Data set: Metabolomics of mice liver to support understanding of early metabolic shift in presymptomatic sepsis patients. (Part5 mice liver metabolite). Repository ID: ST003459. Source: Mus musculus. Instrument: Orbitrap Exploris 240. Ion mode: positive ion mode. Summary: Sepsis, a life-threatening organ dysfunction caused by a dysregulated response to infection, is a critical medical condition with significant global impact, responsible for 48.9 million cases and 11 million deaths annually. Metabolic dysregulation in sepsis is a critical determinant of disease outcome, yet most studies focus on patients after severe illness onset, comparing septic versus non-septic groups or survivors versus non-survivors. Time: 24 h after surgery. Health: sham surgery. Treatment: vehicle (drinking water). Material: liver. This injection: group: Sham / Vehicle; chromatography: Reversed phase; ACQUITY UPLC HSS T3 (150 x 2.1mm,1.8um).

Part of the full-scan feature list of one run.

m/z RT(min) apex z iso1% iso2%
304.894 7.78 4.0e5 - - -
195.138 7.80 3.9e5 - - -
217.143 7.80 3.2e5 - - -
346.222 7.81 7.1e5 - - -
191.164 7.81 4.1e5 - - -
219.138 7.81 4.1e5 - - -
269.174 7.81 2.1e5 - - -
170.154 7.83 7.4e5 - - -
240.196 7.83 5.4e5 - - -
241.141 7.83 5.2e5 - - -
215.164 7.83 4.4e5 - - -
201.149 7.83 3.5e5 - - -
183.138 7.83 3.0e5 - - -
382.837 7.83 2.3e5 - - -
265.104 7.85 9.8e5 - - -
237.157 7.85 7.1e5 - - -
308.170 7.85 5.5e5 - - -
100.076 7.85 3.5e5 - - -
99.044 7.85 1.7e5 - - -
442.337 7.85 1.5e5 - - -
237.147 7.86 4.5e5 - - -
137.132 7.86 2.9e5 - - -
185.154 7.86 2.4e5 - - -
102.091 7.87 3.4e5 - - -
116.107 7.87 1.5e5 - - -
348.990 7.88 5.8e5 - - -
254.994 7.88 5.6e5 - - -
350.987 7.88 5.5e5 - - -
98.984 7.88 5.3e5 - - -
176.989 7.88 4.9e5 - - -
268.238 7.88 2.6e5 - - -
226.951 7.88 2.1e5 - - -
450.825 7.88 1.7e5 - - -
186.149 7.88 1.4e5 - - -
267.925 7.88 1.4e5 - - -
153.127 7.88 1.4e5 - - -
173.117 7.88 1.3e5 - - -
392.228 7.89 5.5e5 - - -
244.206 7.89 3.8e5 - - -
253.143 7.90 1.5e5 - - -
